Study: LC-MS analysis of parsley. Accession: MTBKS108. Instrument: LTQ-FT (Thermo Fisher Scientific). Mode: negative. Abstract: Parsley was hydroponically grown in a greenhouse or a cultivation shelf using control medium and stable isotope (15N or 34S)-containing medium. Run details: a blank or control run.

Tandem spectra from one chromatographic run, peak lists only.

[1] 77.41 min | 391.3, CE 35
        Product m/z  relative abundance
---------------------------------------
              305.1                 107
              327.4                 133
              337.2                  30
              345.2                1000
              347.0                  75
              372.7                  60
              373.4                 175

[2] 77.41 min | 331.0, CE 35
        Product m/z  relative abundance
---------------------------------------
              235.0                  33
              285.1                 108
              286.8                  48
              313.3                1000

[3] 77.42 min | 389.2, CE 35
        Product m/z  relative abundance
---------------------------------------
              233.2                  76
              261.2                  79
              275.2                 162
              289.3                  87
              343.3                 140
              345.0                  58
              353.4                  58
              371.4                1000
              372.4                 150
              373.3                 104

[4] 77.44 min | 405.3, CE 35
        Product m/z  relative abundance
---------------------------------------
              310.9                 107
              329.3                  49
              343.3                 206
              361.3                 237
              371.5                  32
              389.4                1000

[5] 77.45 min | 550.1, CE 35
        Product m/z  relative abundance
---------------------------------------
              201.8                 179
              219.9                 616
              427.0                  34
              454.2                1000
              506.0                  36
              511.5                  55
              514.3                 347
              527.2                  50
              532.7                  81
              540.5                  85

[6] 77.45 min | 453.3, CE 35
        Product m/z  relative abundance
---------------------------------------
              201.0                  35
              407.3                1000
              435.1                  60

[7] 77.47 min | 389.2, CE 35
        Product m/z  relative abundance
---------------------------------------
              233.2                  49
              247.3                  96
              261.1                 111
              275.1                  58
              289.2                  94
              329.2                  50
              343.2                 180
              371.3                1000
              372.6                 183
              373.3                 171

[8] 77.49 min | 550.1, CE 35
        Product m/z  relative abundance
---------------------------------------
              202.1                  99
              219.8                 867
              280.0                  51
              454.4                1000
              478.3                  45
              487.3                  35
              496.1                  43
              514.2                 373
              520.8                  31

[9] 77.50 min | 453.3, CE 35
        Product m/z  relative abundance
---------------------------------------
              200.9                  36
              407.5                1000
              435.2                 111

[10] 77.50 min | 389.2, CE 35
        Product m/z  relative abundance
---------------------------------------
              233.1                  62
              275.3                 112
              289.3                 122
              303.4                  58
              343.0                 101
              345.1                  58
              353.3                  60
              371.3                1000
              372.4                 245
              373.4                  62

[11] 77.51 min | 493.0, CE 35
        Product m/z  relative abundance
---------------------------------------
              446.5                  38
              454.2                 380
              455.2                 142
              456.3                1000
              457.3                 190
              474.5                  89

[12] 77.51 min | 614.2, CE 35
        Product m/z  relative abundance
---------------------------------------
              347.6                 373
              428.1                 816
              513.3                 610
              546.4                 505
              567.8                 987
              568.6                 352
              572.3                 527
              575.0                 372
              594.0                 345
              596.8                1000

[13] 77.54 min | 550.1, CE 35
        Product m/z  relative abundance
---------------------------------------
              201.9                 298
              219.9                1000
              454.3                 775
              481.9                  90
              514.2                 491
              515.6                  64
              531.9                  59
              532.8                 122
              535.4                  41
              550.2                  44

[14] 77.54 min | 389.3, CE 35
        Product m/z  relative abundance
---------------------------------------
              191.0                  53
              261.2                  63
              275.3                  47
              289.3                  60
              292.9                  54
              343.2                 175
              353.5                  42
              371.3                1000
              372.4                  96
              373.5                 133

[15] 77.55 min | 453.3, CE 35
        Product m/z  relative abundance
---------------------------------------
              407.4                1000
              435.1                  90

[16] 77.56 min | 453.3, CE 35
        Product m/z  relative abundance
---------------------------------------
              407.3                1000
              435.0                  43
              435.6                  42

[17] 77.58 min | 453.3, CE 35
        Product m/z  relative abundance
---------------------------------------
              407.4                1000
              435.0                  78

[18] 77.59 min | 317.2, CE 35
        Product m/z  relative abundance
---------------------------------------
              299.3                1000
              301.2                  46

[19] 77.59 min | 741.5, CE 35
        Product m/z  relative abundance
---------------------------------------
              277.3                  79
              413.3                  64
              481.6                  34
              483.5                  91
              505.4                1000
              601.1                  32
              640.3                  51
              695.0                  56
              717.7                  35
              723.1                  65

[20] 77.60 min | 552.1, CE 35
        Product m/z  relative abundance
---------------------------------------
              203.9                 245
              219.7                 103
              221.9                 737
              454.1                 159
              456.2                1000
              463.9                  99
              506.2                 124
              514.1                 311
              516.2                 612
              542.5                 102

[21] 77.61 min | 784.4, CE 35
        Product m/z  relative abundance
---------------------------------------
              411.2                  57
              454.3                1000
              455.3                 626
              722.4                  73
              748.6                  53
              749.8                 222
              761.9                  59
              765.1                  75
              766.4                 117
              777.2                  93

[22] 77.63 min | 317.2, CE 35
        Product m/z  relative abundance
---------------------------------------
              299.3                1000

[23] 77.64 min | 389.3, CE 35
        Product m/z  relative abundance
---------------------------------------
              219.2                  46
              233.0                  44
              247.1                  86
              261.3                 106
              275.4                  65
              289.3                 133
              343.2                 135
              371.4                1000
              372.4                 149
              373.4                 119

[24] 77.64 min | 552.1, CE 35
        Product m/z  relative abundance
---------------------------------------
              203.9                  75
              221.9                 373
              454.2                  48
              455.6                 122
              456.4                1000
              506.2                  96
              508.2                 115
              514.0                  98
              516.3                 256
              533.3                  48

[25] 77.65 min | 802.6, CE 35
        Product m/z  relative abundance
---------------------------------------
              307.2                  51
              458.3                 118
              689.4                  41
              715.7                  76
              742.5                1000
              756.5                 327
              758.3                  47
              766.7                  90
              781.0                  81
              784.7                 158

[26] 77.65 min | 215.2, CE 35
        Product m/z  relative abundance
---------------------------------------
               92.9                  61
               96.8                  74
              125.4                  96
              153.1                  98
              169.1                 227
              171.1                 567
              186.9                  91
              194.0                 130
              197.0                1000
              200.7                 136

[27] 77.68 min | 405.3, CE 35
        Product m/z  relative abundance
---------------------------------------
              341.3                 252
              359.2                1000
              386.7                  35
              387.3                  97

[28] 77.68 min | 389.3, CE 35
        Product m/z  relative abundance
---------------------------------------
              205.2                  48
              247.1                 108
              261.3                 110
              275.3                 129
              289.3                 154
              343.2                 125
              353.4                  80
              371.4                1000
              372.4                 196
              373.4                 163

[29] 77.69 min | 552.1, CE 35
        Product m/z  relative abundance
---------------------------------------
              203.8                 129
              219.9                  84
              221.8                 562
              454.0                 153
              456.3                1000
              506.5                  45
              507.3                  89
              514.2                  78
              516.1                 204
              534.8                  54

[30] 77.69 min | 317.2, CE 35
        Product m/z  relative abundance
---------------------------------------
              299.3                1000
              301.2                  31

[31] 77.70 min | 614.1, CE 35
        Product m/z  relative abundance
---------------------------------------
              283.8                 193
              397.3                 191
              437.6                 499
              538.2                 297
              567.2                 267
              568.3                1000
              569.7                 265
              578.2                 314
              595.5                 384
              596.8                 364

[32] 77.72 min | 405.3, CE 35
        Product m/z  relative abundance
---------------------------------------
              341.4                 197
              358.6                  64
              359.3                1000
              387.3                 110

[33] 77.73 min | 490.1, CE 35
        Product m/z  relative abundance
---------------------------------------
              443.4                  59
              444.3                  45
              454.3                1000
              472.3                  37

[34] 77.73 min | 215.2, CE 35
        Product m/z  relative abundance
---------------------------------------
              146.9                  76
              153.3                 260
              155.1                 223
              157.1                  80
              169.1                 732
              171.1                 642
              187.1                  82
              188.1                  80
              197.1                1000
              215.2                 254

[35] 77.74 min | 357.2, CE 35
        Product m/z  relative abundance
---------------------------------------
              341.3                1000
              343.4                  41

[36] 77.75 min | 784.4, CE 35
        Product m/z  relative abundance
---------------------------------------
              454.3                1000
              455.3                 275
              518.3                  55
              641.6                  44
              747.8                  47
              749.3                  47
              750.0                  52

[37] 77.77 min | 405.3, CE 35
        Product m/z  relative abundance
---------------------------------------
              341.3                 408
              359.2                1000
              387.3                 246

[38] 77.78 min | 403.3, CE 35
        Product m/z  relative abundance
---------------------------------------
              269.1                  39
              339.3                 633
              357.3                1000
              367.3                  39
              385.4                 224
              387.6                  57
              394.1                  41

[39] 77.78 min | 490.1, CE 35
        Product m/z  relative abundance
---------------------------------------
              452.2                  54
              454.3                1000
              472.1                  31

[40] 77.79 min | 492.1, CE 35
        Product m/z  relative abundance
---------------------------------------
              445.3                 142
              446.4                  67
              454.2                 489
              455.4                 261
              456.3                1000
              474.1                  89

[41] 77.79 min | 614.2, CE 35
        Product m/z  relative abundance
---------------------------------------
              467.2                 433
              490.3                 247
              542.1                 248
              545.4                 557
              567.2                 283
              568.1                1000
              569.9                 598
              576.2                 201
              596.3                 575
              597.1                 201

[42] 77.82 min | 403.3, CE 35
        Product m/z  relative abundance
---------------------------------------
              339.3                1000
              340.7                  82
              357.2                 811
              361.3                  54
              367.5                  53
              373.0                  46
              385.2                 379
              387.4                  33

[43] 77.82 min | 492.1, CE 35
        Product m/z  relative abundance
---------------------------------------
              429.9                  67
              445.6                 160
              446.4                  32
              448.0                  41
              454.2                 471
              455.3                 451
              456.3                1000
              473.5                  36
              474.3                  44

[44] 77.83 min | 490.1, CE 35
        Product m/z  relative abundance
---------------------------------------
              443.4                  59
              452.4                  46
              454.3                1000

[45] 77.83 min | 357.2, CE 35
        Product m/z  relative abundance
---------------------------------------
              271.2                  54
              285.1                  40
              297.4                  43
              299.3                  58
              311.1                  39
              315.4                  37
              322.0                  42
              323.3                  80
              339.3                1000
              341.4                 129

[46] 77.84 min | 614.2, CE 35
        Product m/z  relative abundance
---------------------------------------
              415.5                 217
              433.3                 310
              549.3                 225
              553.6                 209
              561.1                 259
              567.3                 223
              568.0                 250
              577.9                 427
              584.4                 254
              596.4                1000

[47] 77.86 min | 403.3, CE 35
        Product m/z  relative abundance
---------------------------------------
              241.1                  47
              339.3                1000
              356.6                 106
              357.3                 655
              359.2                 124
              367.5                  36
              384.1                  68
              384.8                  56
              385.4                 190
              387.4                  35

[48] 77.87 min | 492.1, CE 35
        Product m/z  relative abundance
---------------------------------------
              445.5                 101
              446.5                  56
              454.1                 420
              455.3                 285
              456.3                1000
              473.9                  41

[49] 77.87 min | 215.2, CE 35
        Product m/z  relative abundance
---------------------------------------
               99.2                 116
              103.2                 148
              129.0                 107
              143.3                 112
              144.9                 134
              154.9                  80
              169.1                1000
              171.0                 413
              197.1                 878
              199.0                 203

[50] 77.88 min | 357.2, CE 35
        Product m/z  relative abundance
---------------------------------------
              257.2                  50
              271.3                  50
              285.2                  69
              299.3                  51
              311.2                  47
              313.0                  55
              315.4                  47
              323.3                 145
              339.2                1000
              341.3                 101

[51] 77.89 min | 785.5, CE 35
        Product m/z  relative abundance
---------------------------------------
              454.3                1000
              455.2                 375
              690.3                  56
              721.0                  46
              739.2                  73
              746.2                  65
              748.9                  86
              749.8                  78
              760.0                  41
              767.8                  41

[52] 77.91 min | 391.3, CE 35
        Product m/z  relative abundance
---------------------------------------
              287.3                  44
              299.3                  32
              327.4                 147
              345.3                1000
              347.1                  35
              372.2                  35
              373.3                 192

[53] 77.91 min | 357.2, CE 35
        Product m/z  relative abundance
---------------------------------------
              243.2                  47
              271.3                  49
              285.3                  40
              299.3                  47
              311.1                  58
              323.4                  75
              339.3                1000
              341.2                  78

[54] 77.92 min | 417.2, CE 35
        Product m/z  relative abundance
---------------------------------------
              277.3                 101
              335.4                 225
              353.2                 132
              359.1                 117
              371.3                 917
              375.1                 157
              381.3                  96
              399.3                1000
              400.3                  95
              401.4                 143

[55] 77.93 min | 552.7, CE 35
        Product m/z  relative abundance
---------------------------------------
              203.8                 217
              220.0                 120
              221.9                 479
              454.4                  98
              456.1                1000
              457.3                 140
              488.2                  68
              514.3                 113
              515.8                 127
              516.4                  80

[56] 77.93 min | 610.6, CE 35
        Product m/z  relative abundance
---------------------------------------
              275.2                 461
              279.8                 570
              465.9                 490
              514.4                 873
              551.3                 390
              564.1                 529
              574.1                1000
              592.5                 880
              593.5                 775
              610.8                 303

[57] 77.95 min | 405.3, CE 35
        Product m/z  relative abundance
---------------------------------------
              311.0                 100
              329.4                  61
              343.4                 268
              361.2                 263
              389.3                1000

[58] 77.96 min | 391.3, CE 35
        Product m/z  relative abundance
---------------------------------------
              305.1                  43
              327.3                 134
              345.2                1000
              346.9                  33
              373.4                 219
              375.4                  39

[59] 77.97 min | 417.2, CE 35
        Product m/z  relative abundance
---------------------------------------
              297.1                 175
              313.4                 282
              317.0                 204
              335.4                 206
              337.3                 199
              353.2                1000
              371.1                 970
              373.2                 693
              398.8                 544
              399.4                 957

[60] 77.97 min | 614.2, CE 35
        Product m/z  relative abundance
---------------------------------------
              491.1                 194
              555.1                 297
              577.4                 126
              578.2                 272
              583.8                 146
              591.0                 199
              595.8                1000
              597.4                 168
              605.7                 135
              614.3                 135
